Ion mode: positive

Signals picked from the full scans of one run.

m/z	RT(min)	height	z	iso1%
186.975	0.18	2.2e2	-	-
186.973	0.35	2.4e2	-	-
186.979	0.56	2.0e2	-	-
186.974	0.60	2.3e2	-	-
384.924	0.71	3.0e2	-	-
223.985	0.72	1.1e3	-	-
109.998	0.72	1.1e3	-	-
112.005	0.72	6.5e2	-	-
184.960	0.72	6.2e2	1	21
111.010	0.72	6.0e2	-	-
200.971	0.72	4.7e2	-	-
225.986	0.72	4.7e2	1	21
312.918	0.72	3.7e2	1	32
642.868	0.72	2.9e2	-	-
639.887	0.72	2.6e2	-	-
383.929	0.72	2.1e2	-	-
110.679	0.72	2.1e2	-	-
399.906	0.72	2.0e2	-	-
110.766	0.72	1.9e2	-	-
200.935	0.72	1.9e2	-	-
182.957	0.73	1.2e3	-	-
198.937	0.73	1.1e3	-	-
183.962	0.73	5.5e2	-	-
125.987	0.73	4.6e2	-	-
110.316	0.73	4.5e2	-	-
224.990	0.73	4.3e2	-	-
214.917	0.73	4.0e2	-	-
398.904	0.73	3.9e2	-	-
640.880	0.73	3.6e2	1	66
128.020	0.73	3.6e2	-	-
400.905	0.73	3.4e2	-	-
382.926	0.73	3.4e2	-	-
151.036	0.73	3.3e2	-	-
638.880	0.73	3.1e2	-	-
328.897	0.73	2.7e2	-	-
199.942	0.73	2.6e2	-	-
202.971	0.73	2.2e2	-	-
201.974	0.73	2.2e2	-	-
268.947	0.73	2.1e2	-	-
458.858	0.73	2.1e2	1	25
426.900	0.73	2.1e2	-	-
656.857	0.73	2.0e2	-	-
114.990	0.73	1.9e2	-	-
442.876	0.74	3.3e2	-	-
556.860	0.74	2.8e2	1	55
131.129	0.75	4.7e2	-	-
146.165	0.75	2.0e2	-	-
320.864	0.77	1.7e3	-	-
322.864	0.77	8.0e2	-	-
336.844	0.77	6.2e2	-	-
488.791	0.78	4.0e2	-	-
578.712	0.78	2.9e2	-	-
380.767	0.79	5.7e2	-	-
716.619	0.79	3.9e2	-	-
290.843	0.80	3.0e3	-	-
206.883	0.80	1.6e3	-	-
122.922	0.80	1.2e3	-	-
292.846	0.80	1.1e3	-	-
208.885	0.80	5.1e2	-	-
718.619	0.80	3.0e2	-	-
274.874	0.80	1.9e2	-	-
442.799	0.80	1.9e2	-	-
542.732	0.80	1.6e3	-	-
458.769	0.80	1.3e3	-	-
544.732	0.80	8.6e2	-	-
460.770	0.80	6.5e2	-	-
626.696	0.80	3.2e2	-	-
532.710	0.80	2.9e2	-	-
124.924	0.80	2.7e2	-	-
526.763	0.80	2.7e2	-	-
208.970	0.81	1.6e3	-	-
222.987	0.81	9.0e2	-	-
210.972	0.81	3.4e2	-	-
222.029	0.82	2.3e2	-	-
296.067	0.82	2.2e2	-	-
139.915	0.83	6.7e2	-	-
175.118	0.83	4.7e2	-	-
1048.494	0.83	2.2e2	-	-
104.101	0.84	9.9e2	-	-
644.674	0.84	9.2e2	-	-
185.032	0.84	9.0e2	-	-
240.865	0.84	8.2e2	-	-
341.816	0.84	6.9e2	-	-
147.075	0.84	5.9e2	-	-
105.111	0.84	2.3e2	-	-
242.864	0.84	2.1e2	-	-
104.355	0.84	1.9e2	-	-
130.046	0.85	8.5e2	-	-
104.407	0.85	2.6e2	-	-
148.060	0.85	5.5e2	-	-
252.973	0.85	3.8e2	-	-
219.025	0.86	5.8e2	-	-
212.846	0.87	1.9e2	-	-
138.054	0.89	5.2e2	1	9
353.083	0.89	2.0e2	-	-
263.013	0.91	1.1e3	-	-
482.031	0.91	3.9e2	-	-
614.920	0.91	2.9e2	-	-
383.075	0.91	1.0e3	-	-
499.955	0.91	5.5e2	-	-
856.088	0.91	2.9e2	-	-
365.104	0.91	2.3e2	-	-
501.952	0.91	2.0e2	-	-
513.964	0.92	3.0e3	1	21
988.980	0.92	5.0e2	1	39
645.166	0.92	3.1e2	-	-
133.061	0.92	2.4e2	-	-
543.122	0.92	2.2e2	-	-
462.006	0.92	2.1e2	-	-
396.048	0.93	2.5e3	-	-
476.009	0.93	1.8e3	1	18
398.052	0.93	6.6e2	1	18
397.057	0.93	5.9e2	-	-
570.112	0.93	4.2e2	-	-
490.173	0.93	3.7e2	-	-
935.035	0.93	3.2e2	-	-
951.021	0.93	3.0e2	1	39
937.029	0.93	2.6e2	1	40
783.099	0.94	5.5e2	1	32
745.142	0.94	4.1e2	-	-
308.087	0.95	1.4e3	1	17
277.030	0.95	5.0e2	-	-
118.086	0.96	2.8e2	-	-
460.200	0.96	2.1e2	-	-
555.132	0.96	3.0e2	-	-
584.127	0.97	4.5e2	-	-
571.101	0.97	3.1e2	1	42
358.095	0.98	2.2e3	1	20
196.043	0.98	1.7e3	1	15
585.112	0.98	1.1e3	1	30
116.066	0.98	7.9e2	1	13
553.120	0.98	6.1e2	1	32
802.144	0.98	4.5e2	1	45
504.169	0.98	3.0e2	-	-
505.158	0.98	3.0e2	1	25
913.066	0.98	2.8e2	-	-
834.098	0.98	2.8e2	1	56
438.055	0.98	2.6e2	1	21
833.103	0.98	2.6e2	-	-
473.162	0.98	2.5e2	-	-
557.119	0.98	2.5e2	-	-
568.178	0.98	2.4e2	-	-
818.123	0.98	2.3e2	-	-
244.092	0.98	2.3e2	1	18
344.082	0.98	2.1e2	-	-
612.168	0.98	1.9e2	-	-
795.151	0.98	1.9e2	-	-
931.031	0.98	1.9e2	-	-
146.064	0.99	2.7e2	-	-
836.097	1.01	7.4e2	1	40
968.987	1.01	6.0e2	1	37
954.973	1.01	2.4e2	-	-
972.983	1.01	2.3e2	1	40
493.976	1.03	2.9e2	1	34
591.073	1.03	2.2e2	-	-
533.066	1.09	3.0e2	1	19
396.991	1.15	3.2e2	-	-
324.969	1.17	7.1e2	1	11
322.970	1.17	2.2e2	-	-
231.975	1.18	2.8e2	-	-
177.040	1.24	2.8e2	1	12
479.960	1.30	5.1e2	1	20
118.085	1.30	4.2e2	1	8
718.030	1.30	3.6e2	-	-
182.030	1.30	2.3e2	-	-
720.030	1.30	2.3e2	-	-
348.070	1.31	2.9e2	-	-
704.016	1.31	2.1e2	1	21
150.058	1.40	2.5e2	-	-
309.092	1.45	7.7e2	-	-
310.086	1.45	4.3e2	1	14
179.049	1.45	3.3e2	1	15
308.079	1.46	2.6e3	-	-
289.980	1.49	3.0e2	-	-
440.980	1.50	8.8e2	1	16
437.972	1.50	2.7e2	-	-
393.985	1.50	2.3e2	1	27
129.019	1.51	2.4e2	-	-
686.006	1.51	1.4e3	1	23
682.998	1.52	4.0e2	-	-
684.005	1.52	2.9e2	-	-
690.004	1.52	2.1e2	-	-
443.991	1.53	2.5e2	1	24
358.094	1.56	1.9e3	1	21
196.041	1.56	1.9e3	1	16
931.030	1.56	9.7e2	1	34
146.063	1.56	3.7e2	-	-
795.152	1.56	3.3e2	1	40
935.022	1.56	2.6e2	1	35
396.053	1.56	5.0e2	-	-
928.022	1.56	3.0e2	1	73
476.011	1.56	2.4e2	1	21
438.057	1.56	2.1e2	-	-
130.041	1.56	2.1e2	-	-
851.073	1.57	2.8e2	1	35
497.972	1.57	2.3e2	1	23
493.974	1.59	1.5e3	1	23
491.976	1.59	4.3e2	-	-
414.018	1.59	2.9e2	-	-
411.009	1.60	3.3e2	1	32
732.048	1.60	2.8e2	1	31
639.031	1.60	2.0e2	1	36
968.987	1.61	3.9e2	1	32
215.959	1.67	2.7e2	1	12
213.963	1.67	5.6e2	-	-
254.989	1.67	5.2e2	1	14
277.032	1.67	2.7e2	1	14
228.966	1.67	1.9e2	-	-
256.976	1.68	3.8e2	-	-
184.986	1.74	2.2e2	-	-
143.959	1.75	3.7e2	1	8
332.133	1.78	6.0e2	1	19
292.980	1.83	3.3e2	-	-
101.022	1.84	4.0e2	1	9
182.081	1.84	3.1e2	1	12
613.159	1.84	1.9e2	1	29
215.978	1.84	7.9e2	1	13
307.076	1.84	5.4e2	2	33
171.990	1.84	4.9e2	1	8
407.997	1.84	3.5e2	-	-
289.973	1.84	3.0e2	-	-
121.063	1.94	4.8e2	1	12
507.991	1.95	5.4e2	1	20
132.099	1.99	7.1e2	1	13
180.088	2.11	2.4e2	1	11
342.140	2.11	1.9e2	1	16
243.934	2.16	3.8e2	1	7
145.956	2.16	2.6e2	-	-
142.004	2.17	8.4e2	-	-
338.929	2.17	2.5e2	-	-
112.016	2.17	2.3e2	-	-
384.935	2.17	2.0e2	-	-
538.128	2.25	4.3e2	1	22
439.062	2.30	2.0e2	1	28
146.062	2.32	5.4e2	-	-
247.987	2.32	2.3e2	1	10
522.007	2.33	2.0e2	1	25
226.070	2.33	3.0e2	1	17
210.076	2.35	2.4e2	-	-
166.080	2.49	1.1e3	-	-
120.078	2.49	7.7e2	-	-
167.090	2.49	2.5e2	-	-
385.104	2.51	7.9e2	1	23
520.983	2.51	6.3e2	1	23
223.053	2.51	4.6e2	1	15
517.976	2.51	2.4e2	-	-
518.981	2.51	1.9e2	1	47
384.114	2.58	2.6e2	-	-
220.116	2.63	5.1e2	-	-
271.061	2.66	3.0e2	-	-
289.067	2.67	1.0e3	1	20
536.022	2.78	1.3e3	1	22
400.144	2.78	8.6e2	1	25
238.091	2.78	8.2e2	1	14
188.108	2.78	6.3e2	1	18
220.082	2.78	4.2e2	1	15
294.011	2.78	3.1e2	1	14
453.058	2.78	2.4e2	1	30
534.023	2.79	3.3e2	1	24
456.065	2.79	2.7e2	1	26
192.137	2.80	1.0e3	-	-
335.109	2.85	2.3e2	1	17
319.135	2.85	2.1e2	1	15
437.021	2.91	6.1e2	-	-
246.973	2.91	4.2e2	-	-
439.017	2.91	2.9e2	-	-
289.993	2.91	2.1e2	1	19
248.970	2.91	2.1e2	-	-
287.999	2.92	4.6e2	-	-
115.964	2.99	3.6e2	-	-
485.117	3.00	1.5e3	1	22
481.974	3.04	2.0e2	1	21
477.978	3.04	1.3e3	1	19
324.092	3.04	2.9e2	1	20
180.051	3.04	2.4e2	-	-
342.103	3.04	2.4e2	-	-
162.041	3.04	2.0e2	-	-
802.127	3.07	2.4e2	-	-
188.065	3.14	1.1e3	-	-
205.093	3.14	8.1e2	-	-
189.071	3.14	2.7e2	-	-
413.139	3.15	2.3e2	-	-
100.508	3.25	3.3e2	-	-
305.065	3.27	2.0e2	-	-
550.037	3.28	1.4e3	1	25
234.098	3.28	4.6e2	1	15
548.038	3.28	4.1e2	1	22
470.081	3.28	3.3e2	1	22
554.033	3.28	2.0e2	-	-
1043.155	3.29	1.0e3	1	41
963.198	3.29	5.1e2	1	44
308.029	3.29	3.7e2	-	-
798.130	3.29	3.1e2	1	33
801.142	3.29	2.9e2	1	33
1041.152	3.29	2.1e2	1	61
414.146	3.30	4.8e3	-	-
907.275	3.30	3.6e3	1	39
252.094	3.30	3.2e3	-	-
415.164	3.30	1.8e3	-	-
253.107	3.30	1.3e3	-	-
416.160	3.30	1.2e3	1	20
381.137	3.30	1.1e3	1	25
254.103	3.30	9.4e2	-	-
987.233	3.30	7.5e2	1	45
184.113	3.30	7.2e2	-	-
494.118	3.30	4.0e2	1	22
185.122	3.30	3.9e2	-	-
252.574	3.30	3.3e2	-	-
138.127	3.30	2.5e2	-	-
745.222	3.30	2.5e2	1	33
1536.274	3.30	2.2e2	-	-
1538.268	3.30	2.0e2	-	-
203.127	3.31	5.8e2	-	-
204.123	3.31	2.7e2	-	-
862.227	3.32	7.8e2	1	40
623.177	3.32	2.3e2	1	34
207.058	3.32	7.7e2	1	17
369.109	3.32	4.7e2	1	25
998.106	3.32	4.0e2	1	43
130.064	3.34	6.3e2	1	14
504.987	3.35	5.8e2	1	26
143.960	3.47	2.4e2	-	-
757.220	3.49	3.7e3	1	39
449.107	3.49	7.4e2	1	20
813.142	3.49	2.2e2	-	-
612.168	3.54	7.4e3	1	36
465.094	3.54	4.1e3	-	-
466.104	3.54	1.3e3	1	31
1221.322	3.54	8.8e2	1	57
1277.244	3.54	7.2e2	1	58
1131.183	3.54	5.5e2	1	51
1887.408	3.54	4.4e2	1	85
708.110	3.54	4.2e2	1	38
612.741	3.54	4.1e2	-	-
612.930	3.54	3.0e2	-	-
611.752	3.54	3.0e2	-	-
985.124	3.54	2.6e2	1	58
749.140	3.54	2.2e2	-	-
1275.236	3.54	2.2e2	1	69
560.050	3.54	2.0e2	1	39
562.049	3.55	6.4e2	1	30
603.077	3.55	4.4e2	-	-
303.048	3.55	2.6e2	1	20
605.074	3.55	2.0e2	1	37
706.104	3.55	1.9e2	1	38
713.094	3.56	2.4e2	-	-
579.144	3.62	5.9e3	1	40
578.141	3.62	3.6e2	-	-
427.101	3.63	3.9e2	-	-
577.135	3.63	2.4e2	-	-
681.075	3.63	2.0e2	1	42
794.143	3.67	2.1e2	-	-
742.224	3.68	8.9e3	1	33
595.160	3.68	7.1e3	1	38
433.105	3.68	3.9e3	-	-
1537.372	3.68	1.5e3	1	69
769.180	3.68	9.3e2	2	73
887.287	3.68	8.8e2	1	40
763.211	3.68	7.5e2	1	34
779.186	3.68	6.5e2	1	37
1535.370	3.68	4.0e2	1	75
1229.256	3.68	3.9e2	1	61
843.154	3.68	3.3e2	1	33
1534.360	3.68	2.2e2	-	-
795.148	3.68	2.2e2	1	45
1503.429	3.68	2.0e2	1	75
836.153	3.68	2.0e2	1	42
434.116	3.69	1.2e3	1	26
797.147	3.69	9.1e2	1	39
530.060	3.69	3.1e2	-	-
287.055	3.69	2.1e2	1	17
651.089	3.70	3.3e2	-	-
479.994	3.73	3.7e2	-	-
207.063	3.76	5.2e2	-	-
310.164	3.77	2.4e2	-	-
660.315	3.78	3.0e2	-	-
595.165	3.81	1.4e3	1	34
330.028	3.81	6.0e2	-	-
332.026	3.81	3.0e2	-	-
449.105	3.81	2.8e2	1	24
292.083	3.87	1.2e3	-	-
139.037	3.87	6.9e2	1	10
388.029	3.87	6.2e2	-	-
273.074	3.87	3.4e2	-	-
385.024	3.87	2.7e2	-	-
293.096	3.87	2.7e2	-	-
390.027	3.87	2.7e2	-	-
165.054	3.87	2.2e2	-	-
927.170	3.87	2.2e2	-	-
581.168	3.87	2.1e2	-	-
635.079	3.87	2.0e2	1	55
290.076	3.88	3.3e2	-	-
289.069	3.88	3.2e2	-	-
123.044	3.88	3.2e2	-	-
409.107	3.89	2.3e2	1	16
625.178	3.90	3.2e2	-	-
639.113	3.92	3.6e2	2	62
713.088	3.92	2.7e2	-	-
667.082	3.92	1.9e2	1	27
611.154	3.92	7.5e3	-	-
